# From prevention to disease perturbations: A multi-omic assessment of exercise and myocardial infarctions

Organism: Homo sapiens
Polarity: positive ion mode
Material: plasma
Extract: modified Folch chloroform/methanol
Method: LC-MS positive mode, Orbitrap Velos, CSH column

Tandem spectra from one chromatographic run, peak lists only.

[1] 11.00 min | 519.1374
147.0654: 272
149.0446: 394
221.0840: 136
281.0508: 999
299.0613: 409
326.9654: 220
341.0167: 141
344.9766: 163
359.0298: 45
415.0361: 197

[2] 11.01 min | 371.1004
149.0447: 66
266.9989: 921
268.9789: 31
281.0509: 131
285.0095: 941
299.0620: 50
339.0392: 40
355.0699: 999

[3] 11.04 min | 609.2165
323.2255: 848
324.2288: 999
325.2325: 78
341.2349: 120
342.2382: 122
395.0320: 21

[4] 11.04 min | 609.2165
323.2749: 821
324.2154: 999
325.1909: 149
341.2314: 47
342.1554: 63
387.1115: 37
549.3091: 38
551.3547: 42
591.5266: 107
592.4343: 51

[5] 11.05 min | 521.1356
281.0562: 178
282.0330: 106
283.0297: 249
298.9746: 51
300.1139: 24
301.0194: 48
502.5378: 44
503.4821: 32
505.0531: 999

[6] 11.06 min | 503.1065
147.0656: 428
149.0448: 686
221.0843: 250
281.0510: 999
299.0617: 405
326.9658: 341
341.0176: 245
344.9764: 234
359.0284: 99
415.0366: 445

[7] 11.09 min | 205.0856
148.9627: 999
187.1361: 29
193.1008: 25
194.0524: 148
194.9443: 135
196.1722: 50

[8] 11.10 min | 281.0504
151.1668: 53
170.1838: 63
198.1647: 40
206.1076: 95
207.0683: 149
221.2538: 42
245.2120: 388
246.2885: 153
263.1943: 999
264.2499: 290

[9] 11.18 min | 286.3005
88.1444: 36
102.1657: 33
284.6693: 999

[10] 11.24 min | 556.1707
133.0856: 409
223.0640: 880
281.0513: 796
355.0720: 678
499.2345: 586
500.2395: 323
510.3404: 513
521.4316: 304
538.3696: 999
538.4587: 306

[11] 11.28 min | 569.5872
284.2717: 527
285.2603: 999
286.2535: 483
338.2357: 76
339.1830: 149
363.2571: 29
431.3779: 49
476.3551: 148
477.3370: 482
551.4576: 113

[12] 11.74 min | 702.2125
149.0447: 92
223.0637: 273
266.9988: 166
281.0513: 326
285.0096: 172
299.0620: 113
341.0177: 424
355.0701: 999
359.0285: 198
429.0887: 99

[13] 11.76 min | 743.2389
184.0467: 273
581.3835: 280
645.5036: 355
658.4185: 446
660.5345: 345
661.3528: 395
683.3802: 400
684.6052: 999
685.3655: 579
725.1267: 997

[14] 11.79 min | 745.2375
449.0677: 272
520.2681: 240
633.5069: 208
660.3856: 392
684.6757: 413
686.6266: 249
689.2673: 460
701.4011: 339
727.5182: 999
728.5003: 346

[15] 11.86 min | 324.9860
184.1247: 168
198.2212: 169
206.0273: 157
211.0738: 194
279.2121: 338
280.2467: 175
293.0784: 171
306.1641: 191
307.3183: 999
309.9256: 197

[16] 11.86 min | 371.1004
149.0447: 64
266.9989: 999
268.9781: 46
281.0509: 135
285.0095: 959
299.0614: 51
339.0384: 48
355.0699: 967

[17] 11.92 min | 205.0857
120.0001: 308
121.1005: 350
149.1336: 343
160.9335: 243
164.9202: 597
173.8721: 321
187.0306: 690
205.0882: 999

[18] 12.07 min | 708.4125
251.2501: 98
298.2720: 45
605.2288: 76
621.3776: 999
622.2928: 841
623.5727: 38
645.5731: 121
661.4446: 38
668.2041: 62
672.3741: 38

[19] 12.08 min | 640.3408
377.2074: 70
388.0815: 90
433.1997: 431
434.2265: 484
454.2199: 53
528.2378: 81
583.3582: 150
584.3158: 576
622.0614: 83
623.5336: 999

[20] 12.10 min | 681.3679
262.2027: 131
373.1405: 55
475.2081: 94
500.6970: 163
621.2991: 201
622.4031: 999
623.3559: 118
625.1094: 131
663.4431: 89
679.5207: 59

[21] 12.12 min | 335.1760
205.0107: 44
213.0799: 69
215.2074: 75
223.0104: 229
243.1288: 392
271.1736: 407
277.0968: 86
279.0954: 999
281.0473: 72
305.1580: 29

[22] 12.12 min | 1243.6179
509.4047: 34
510.2867: 34
511.2183: 31
566.5215: 29
621.3579: 489
622.3486: 999
623.3300: 504
1175.9622: 27

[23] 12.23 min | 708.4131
622.4848: 999
623.3052: 857
623.9074: 473
625.5867: 406
626.6291: 438
648.4141: 617
650.1807: 416
664.5295: 560
690.5190: 734
691.5905: 730

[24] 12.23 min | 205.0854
142.0774: 358
143.1648: 188
151.1131: 223
164.9191: 549
175.1835: 180
182.8669: 156
187.0308: 999
205.0854: 646

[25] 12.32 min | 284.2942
88.1090: 63
102.0398: 47
164.1523: 40
200.1595: 37
214.2633: 40
247.2420: 50
248.2184: 408
249.2293: 189
266.2756: 999
267.3209: 419

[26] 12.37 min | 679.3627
594.3008: 125
615.3973: 59
619.1113: 278
620.4080: 80
621.3878: 448
623.3705: 51
634.9651: 73
660.1200: 47
661.3544: 625
662.4294: 999

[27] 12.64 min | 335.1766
195.1896: 77
213.0767: 107
215.1533: 82
223.0512: 321
243.1973: 505
271.1962: 489
277.2334: 71
279.1006: 999
293.0484: 64
317.2848: 184

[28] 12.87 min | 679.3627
593.5490: 82
594.1785: 79
618.6001: 45
619.4385: 192
620.3681: 102
621.3730: 126
660.5071: 58
661.4282: 999
662.4489: 813
670.2597: 52

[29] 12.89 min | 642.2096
223.0637: 122
237.0795: 440
266.9990: 160
281.0514: 248
285.0096: 130
299.0617: 88
341.0176: 172
355.0701: 999
359.0279: 74
429.0866: 79

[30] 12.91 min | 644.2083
237.0797: 569
238.0796: 170
239.0769: 169
268.9970: 159
281.0501: 222
287.0048: 135
343.0144: 196
355.0706: 635
356.0715: 368
357.0677: 999

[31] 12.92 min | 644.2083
223.0137: 73
355.0365: 112
356.0442: 81
357.0444: 193
371.0746: 152
372.0910: 115
373.0615: 272
447.0841: 182
594.9995: 999
609.1042: 168

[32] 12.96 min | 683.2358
594.9454: 444
595.9380: 224
598.2294: 566
601.1132: 319
622.8599: 284
623.6079: 600
625.0897: 651
625.7200: 999
665.2974: 355
666.0090: 191

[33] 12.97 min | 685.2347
240.2868: 151
527.4525: 157
596.9994: 282
600.2259: 156
602.9774: 188
625.5156: 477
627.5724: 820
666.1140: 140
667.5833: 999
668.5753: 747

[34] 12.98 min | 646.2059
357.0597: 153
358.0775: 74
359.0416: 122
373.0483: 180
374.1808: 100
375.1510: 138
447.0572: 107
449.0876: 113
597.0167: 999
611.1421: 137

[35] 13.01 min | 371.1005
149.0447: 78
266.9988: 999
268.9781: 46
281.0508: 126
285.0094: 976
299.0618: 52
339.0392: 54
355.0698: 996

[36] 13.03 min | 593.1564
355.0173: 999
371.0682: 119
533.0995: 31
575.3894: 40
576.9734: 107
584.7937: 40

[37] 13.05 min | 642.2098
221.0828: 71
223.0632: 156
237.0794: 521
266.9990: 145
281.0515: 248
285.0089: 142
299.0623: 145
341.0179: 185
355.0697: 999
359.0295: 85

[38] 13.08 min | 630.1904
207.0321: 99
223.0636: 438
225.0431: 109
266.9991: 189
281.0510: 339
285.0095: 178
299.0608: 143
341.0173: 108
355.0698: 999
371.1003: 57

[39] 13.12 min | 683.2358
595.0399: 433
597.8270: 243
601.2642: 166
623.0981: 268
624.4547: 366
625.4595: 999
647.3763: 160
664.7284: 215
665.5560: 355
666.2442: 148

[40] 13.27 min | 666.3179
445.0149: 157
463.0154: 64
486.8057: 158
504.4561: 90
505.0947: 258
547.0839: 302
607.0466: 103
621.3209: 340
647.8357: 102
649.1049: 999

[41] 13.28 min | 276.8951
133.0351: 42
149.0800: 36
151.1661: 57
203.1420: 68
217.0300: 41
218.1529: 354
219.2075: 105
235.0915: 999
241.0700: 50
259.1998: 239

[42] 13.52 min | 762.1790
147.0655: 309
149.0447: 447
221.0841: 359
225.0430: 55
239.0948: 60
281.0509: 117
400.9842: 284
415.0359: 66
460.9509: 292
534.9690: 999

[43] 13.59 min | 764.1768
149.0454: 523
164.9220: 251
184.0734: 626
258.1417: 222
337.2755: 409
428.2535: 247
457.2317: 999
480.9228: 229
535.9735: 325
536.9673: 894

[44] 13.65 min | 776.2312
281.0625: 202
297.0236: 97
355.0556: 229
371.0623: 322
429.0536: 330
445.0928: 305
503.0450: 631
519.0955: 163
740.5222: 180
741.1890: 999

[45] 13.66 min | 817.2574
184.1387: 271
496.3922: 757
505.3433: 202
595.1542: 231
696.6718: 999
697.5082: 484
731.8080: 214
732.4972: 163
753.6990: 168
799.7276: 983

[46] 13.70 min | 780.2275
357.1184: 78
374.1300: 73
431.1539: 128
447.1251: 74
449.1384: 82
505.1710: 164
506.1055: 148
507.1319: 173
695.5768: 354
745.1546: 999

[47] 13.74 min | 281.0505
149.0406: 60
151.0695: 69
165.2009: 86
206.0554: 407
207.0540: 304
245.2055: 456
246.2316: 147
263.2227: 999
264.2119: 324
267.0582: 100

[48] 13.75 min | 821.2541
375.0801: 297
658.5198: 251
736.0937: 746
759.5841: 222
761.5439: 494
762.5847: 999
770.1279: 226
785.5887: 398
802.7476: 378
803.7446: 357

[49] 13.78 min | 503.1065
147.0656: 443
149.0448: 704
221.0843: 246
281.0510: 999
299.0616: 417
326.9659: 313
341.0175: 238
344.9765: 248
359.0287: 94
415.0366: 439

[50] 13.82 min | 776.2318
280.9994: 216
355.1191: 216
371.0749: 351
389.0896: 86
429.0707: 402
445.0979: 294
503.1089: 613
519.1188: 195
740.5070: 357
741.2077: 999

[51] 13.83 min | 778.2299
281.1665: 128
355.0809: 123
371.1323: 121
373.1497: 131
429.1746: 142
431.1959: 152
447.2196: 136
503.4103: 143
505.1037: 341
743.0858: 999

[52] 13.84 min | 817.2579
496.5021: 508
497.3878: 293
695.8100: 476
696.6460: 902
697.4759: 609
732.2599: 291
757.4891: 486
758.8842: 410
799.1062: 999
799.7913: 631

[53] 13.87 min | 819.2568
698.5154: 447
734.0582: 926
734.9481: 466
758.7510: 460
759.5880: 651
760.6523: 703
761.4095: 999
800.4691: 381
801.5658: 671
810.9252: 337

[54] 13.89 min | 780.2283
184.0605: 165
431.1326: 63
455.2684: 75
505.1509: 78
694.8926: 67
695.5444: 999
721.5888: 157
744.3088: 123
745.2463: 319
763.3481: 84

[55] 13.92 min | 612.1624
147.0655: 607
149.0447: 999
221.0842: 169
281.0510: 260
299.0615: 101
341.0172: 165
355.0698: 180
400.9844: 528
458.9720: 107
475.0027: 377

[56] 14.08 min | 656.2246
184.0724: 130
221.0836: 135
223.0635: 151
266.9992: 143
281.0513: 304
285.0099: 112
341.0218: 94
355.0703: 999
359.0285: 88
486.3558: 71

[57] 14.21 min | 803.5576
184.1383: 43
203.0624: 42
204.1620: 76
219.1295: 999
220.1413: 799
221.2090: 174
729.2616: 71
730.4149: 149
785.1243: 96
786.3981: 873

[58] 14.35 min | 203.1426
133.0329: 259
135.1497: 236
142.8806: 954
145.1369: 341
157.1926: 505
161.1422: 999
161.9778: 299
175.1224: 766
185.1263: 854
192.9833: 436

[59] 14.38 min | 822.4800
386.1727: 78
518.3645: 51
604.3718: 999
737.1797: 87
762.6277: 305
763.5466: 363
766.4727: 300
794.6447: 74
804.0106: 73
804.8815: 122

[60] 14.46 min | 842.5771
722.6539: 546
739.3822: 318
757.5008: 510
779.3460: 293
782.5964: 698
783.6670: 999
784.4657: 300
798.7620: 348
824.4990: 632
825.2136: 331

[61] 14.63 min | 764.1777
169.9541: 147
184.0735: 999
309.3836: 150
334.8018: 166
402.4421: 147
484.7368: 153
536.9672: 469
580.4679: 206
596.8447: 170
675.3594: 154

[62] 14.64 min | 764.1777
624.9957: 29
656.2702: 35
657.0563: 125
699.1329: 29
713.1046: 34
729.0089: 154
745.5334: 65
746.9948: 999
747.6146: 33

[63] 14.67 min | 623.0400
95.0851: 20
147.0656: 155
149.0448: 232
221.0842: 40
281.0508: 26
400.9843: 109
434.1562: 22
460.9516: 61
534.9695: 999

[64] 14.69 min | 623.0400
201.1326: 26
221.0449: 34
239.2104: 30
313.3016: 89
367.2202: 30
400.9344: 125
460.9622: 92
534.8782: 999
566.2585: 49
567.2592: 50

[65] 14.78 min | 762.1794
149.0448: 311
223.0635: 216
281.0509: 313
355.0698: 353
400.9843: 999
415.0365: 216
418.9950: 202
475.0028: 359
489.0551: 206
534.9695: 203

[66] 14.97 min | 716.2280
223.0638: 128
237.0794: 616
266.9989: 187
281.0511: 291
285.0097: 188
299.0619: 126
341.0177: 540
355.0701: 999
359.0285: 248
429.0887: 153

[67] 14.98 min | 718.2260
237.0794: 959
239.0761: 299
281.0514: 304
341.0180: 421
342.0190: 276
343.0155: 537
355.0697: 899
356.0707: 463
357.0679: 999
361.0258: 249

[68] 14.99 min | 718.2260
373.0550: 138
429.0800: 309
430.0720: 250
431.0407: 667
445.0930: 161
447.0887: 366
652.9715: 145
668.2388: 182
669.1253: 999
683.1052: 582

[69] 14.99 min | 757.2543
475.3299: 462
616.4650: 365
671.6777: 386
674.8835: 339
697.3605: 999
698.2897: 957
699.2817: 647
731.2545: 323
738.5936: 301
739.4095: 842

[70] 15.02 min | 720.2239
373.1185: 160
431.0731: 456
432.0621: 273
433.0628: 353
447.0942: 215
448.0806: 151
449.0856: 204
670.2289: 200
671.1322: 999
685.1398: 573

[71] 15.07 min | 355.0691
266.9860: 999
269.0001: 58
285.0605: 225
339.1072: 68

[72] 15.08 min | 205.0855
164.9210: 538
205.0859: 999

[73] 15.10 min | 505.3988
108.1112: 417
149.0444: 999
217.1003: 471
295.3563: 472
300.0426: 395
300.0554: 404
323.8201: 527
341.3591: 591
362.6623: 532

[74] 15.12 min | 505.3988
281.2113: 246
282.1584: 265
282.9575: 395
417.2043: 254
420.9384: 237
447.1789: 192
486.7528: 428
487.4920: 696
489.0834: 825
496.9553: 999

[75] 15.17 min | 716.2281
223.0632: 126
237.0791: 625
266.9985: 165
281.0509: 286
285.0092: 187
299.0620: 111
341.0173: 520
355.0697: 999
359.0283: 216
429.0879: 149

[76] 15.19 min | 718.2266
184.0731: 999
237.0793: 336
239.0758: 120
266.9991: 103
281.0515: 121
341.0154: 159
343.0148: 180
355.0698: 305
356.0698: 169
357.0673: 343

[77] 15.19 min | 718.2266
184.0148: 167
373.1108: 150
429.0316: 281
430.0510: 221
431.0389: 606
445.0059: 154
446.0825: 146
447.1550: 310
668.9620: 999
683.0550: 547

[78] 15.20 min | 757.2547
615.4331: 702
616.5225: 401
633.4106: 902
671.3750: 221
672.8873: 226
697.4007: 521
698.5521: 999
699.4471: 483
738.4961: 279
739.6791: 589

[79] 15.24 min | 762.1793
147.0655: 183
149.0447: 311
184.0732: 346
185.0770: 38
221.0842: 137
281.0511: 49
400.9841: 129
418.9931: 28
460.9511: 241
534.9691: 999

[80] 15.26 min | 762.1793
622.9941: 120
639.0214: 74
655.0093: 443
697.1450: 38
710.4855: 22
711.1545: 165
727.0743: 212
743.4933: 67
745.0272: 999
745.9651: 25

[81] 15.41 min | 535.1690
157.8554: 270
250.2547: 382
262.2521: 999
297.2509: 309
352.7549: 282
436.1560: 273

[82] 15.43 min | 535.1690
453.0497: 113
463.4905: 191
475.1982: 131
476.8812: 141
490.8114: 101
505.5239: 96
516.5001: 651
517.3207: 999
518.3484: 281
526.8932: 578

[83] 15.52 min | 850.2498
149.0450: 145
184.0728: 102
223.0636: 182
266.9989: 279
281.0510: 414
285.0092: 260
299.0607: 144
341.0175: 481
355.0697: 999
359.0284: 163

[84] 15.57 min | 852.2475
355.0169: 368
356.0200: 194
357.0422: 312
371.0813: 144
431.1156: 92
447.0875: 107
505.1614: 155
579.0812: 108
816.4426: 321
817.1915: 999

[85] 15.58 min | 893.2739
449.1152: 108
607.4639: 999
610.5693: 96
611.6270: 59
655.4189: 138
749.7472: 63
833.5782: 101
834.6162: 92
837.5326: 175
875.3633: 109

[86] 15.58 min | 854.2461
355.0605: 158
356.0446: 134
357.0446: 238
358.0255: 84
373.0522: 88
431.0225: 79
447.1117: 84
505.0995: 96
817.8381: 101
819.1154: 999

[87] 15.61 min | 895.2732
184.0458: 999
283.0430: 155
607.3920: 120
608.6168: 255
609.4388: 62
613.5992: 79
635.6039: 631
656.2014: 91
826.7552: 73
838.5273: 94

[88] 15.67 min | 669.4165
413.7062: 99
530.1309: 59
609.0909: 63
611.3601: 999
613.3098: 47
641.4744: 49
650.8422: 73
651.5433: 222
652.5468: 47
660.2382: 55

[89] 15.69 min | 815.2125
695.6611: 159
696.3582: 260
697.5062: 999
738.3491: 213
754.4827: 491
755.4606: 939
756.4862: 250
772.5180: 114
773.4329: 144
797.5640: 201

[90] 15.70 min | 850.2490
149.0450: 120
223.0636: 142
266.9983: 164
281.0513: 352
285.0082: 156
299.0610: 136
341.0178: 430
355.0700: 999
359.0275: 148
429.0837: 95

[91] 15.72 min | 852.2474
355.1353: 371
356.0680: 168
357.1613: 270
371.1951: 129
445.1167: 126
447.1775: 136
505.1970: 104
579.1708: 134
816.6165: 250
817.2872: 999

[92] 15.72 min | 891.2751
697.6666: 570
763.6403: 279
770.7103: 437
801.5839: 324
805.6116: 999
830.8292: 767
831.6229: 943
841.0371: 282
861.3868: 307
872.6378: 280

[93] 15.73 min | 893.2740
541.2975: 305
697.4037: 693
751.4683: 282
816.7151: 511
817.7585: 408
832.3849: 416
833.4770: 999
834.5288: 670
835.7568: 481
837.6664: 303

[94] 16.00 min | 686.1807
207.0323: 105
223.0636: 569
225.0428: 145
266.9989: 132
281.0510: 649
285.0095: 128
299.0615: 284
341.0174: 160
355.0699: 999
429.0883: 181

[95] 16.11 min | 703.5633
184.0754: 999
184.9979: 199
186.0103: 30
684.5720: 124
685.5729: 41

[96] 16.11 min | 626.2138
223.0639: 393
225.0424: 102
263.2555: 73
266.9987: 188
281.0520: 357
285.0095: 203
299.0619: 180
341.0185: 237
355.0703: 999
359.0299: 120

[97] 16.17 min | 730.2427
184.0732: 999
185.0768: 62
281.0509: 61
341.0179: 118
355.0699: 200
359.0280: 59
500.4816: 50
521.2638: 213
522.2668: 52
523.2609: 54

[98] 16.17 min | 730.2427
184.0365: 138
355.0341: 201
371.0148: 162
429.0211: 999
445.0485: 295
651.0794: 117
666.3442: 166
667.1310: 800
701.5272: 153
720.7387: 174

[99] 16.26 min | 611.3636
443.1777: 154
444.1811: 48
499.2400: 999
500.2434: 378
555.3032: 246
556.3057: 107

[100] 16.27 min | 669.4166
610.0684: 21
611.3088: 999
612.3948: 159
613.2897: 22
652.4843: 21
653.3526: 21

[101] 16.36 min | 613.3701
443.1746: 23
444.1794: 99
445.1830: 130
499.2391: 56
500.2426: 508
501.2457: 999
556.3095: 32
557.3085: 205

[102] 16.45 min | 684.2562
184.0732: 486
221.0840: 126
223.0634: 108
266.9989: 137
281.0508: 259
285.0096: 186
299.0620: 106
341.0170: 180
355.0696: 999
359.0269: 74

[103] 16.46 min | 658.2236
163.0601: 71
237.0791: 999
238.0799: 295
239.0757: 413
311.0981: 52
312.0991: 26
313.0952: 45

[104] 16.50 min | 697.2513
146.9822: 144
149.0436: 78
240.7569: 73
262.2529: 228
309.2774: 143
443.2274: 83
514.4586: 999
608.9860: 99
638.4487: 386
680.6901: 77

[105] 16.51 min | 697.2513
516.5295: 172
517.5865: 69
534.7610: 106
572.5849: 71
609.0438: 281
637.7467: 75
638.5142: 999
639.4672: 71
679.6171: 287
680.5293: 143

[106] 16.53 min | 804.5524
184.0100: 999
450.3310: 29
576.2011: 45
620.4641: 87
621.4644: 59
743.6008: 65
744.5062: 554
745.4747: 364
768.4919: 28

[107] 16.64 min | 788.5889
184.0178: 999
502.4453: 304
524.2108: 178
605.4801: 146
700.0579: 166
729.4617: 515
730.5793: 663
752.5705: 389
753.5273: 245
771.6821: 257

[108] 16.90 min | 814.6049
125.0009: 20
146.9817: 424
184.0733: 658
427.2200: 26
534.4530: 20
541.7311: 22
609.4868: 191
631.4691: 999
755.4584: 136
814.5932: 113

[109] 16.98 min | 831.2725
184.0219: 999
221.9889: 74
250.2797: 189
488.5440: 143
506.5336: 211
647.4310: 83
711.6395: 280
770.5917: 76
771.5034: 762
772.6136: 250

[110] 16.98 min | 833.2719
184.0050: 999
184.9561: 253
250.2951: 334
498.6037: 274
563.2695: 316
713.5855: 513
773.5300: 840
774.4697: 961
797.9281: 591
814.7692: 424

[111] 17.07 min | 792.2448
184.0749: 489
281.0246: 145
429.0181: 130
431.0941: 158
447.1069: 122
503.0555: 205
504.1432: 169
505.0740: 407
743.0593: 999
757.2250: 283

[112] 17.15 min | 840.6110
184.1046: 435
627.5231: 127
657.4912: 100
769.6232: 34
780.6692: 64
781.5029: 474
782.5778: 994
783.2556: 41
802.5325: 999
803.6380: 247

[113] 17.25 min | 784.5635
124.9998: 35
184.0732: 999
185.0768: 407
186.0775: 394
187.0812: 76

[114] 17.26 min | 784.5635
184.0329: 999
185.0488: 440
186.0113: 436
187.0669: 70
188.0845: 31
643.4450: 36
725.4747: 42

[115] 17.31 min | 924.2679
149.0446: 111
223.0636: 124
266.9988: 250
281.0509: 369
285.0095: 258
299.0621: 150
341.0174: 562
355.0699: 999
359.0287: 241
429.0888: 122

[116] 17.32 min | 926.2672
266.9987: 398
281.0508: 452
285.0095: 309
341.0170: 695
342.0179: 252
343.0157: 340
355.0695: 999
356.0714: 516
357.0670: 567
359.0289: 206

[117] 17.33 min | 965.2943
781.3605: 275
782.7958: 392
802.5856: 999
803.5702: 675
806.5729: 367
837.7702: 291
905.5621: 287
906.6010: 318
947.7360: 592
948.8272: 374

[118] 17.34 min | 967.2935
281.2683: 250
347.1464: 323
778.5793: 322
790.3903: 228
804.6779: 999
805.7423: 608
820.5575: 236
828.7310: 256
829.9033: 296
881.5342: 284
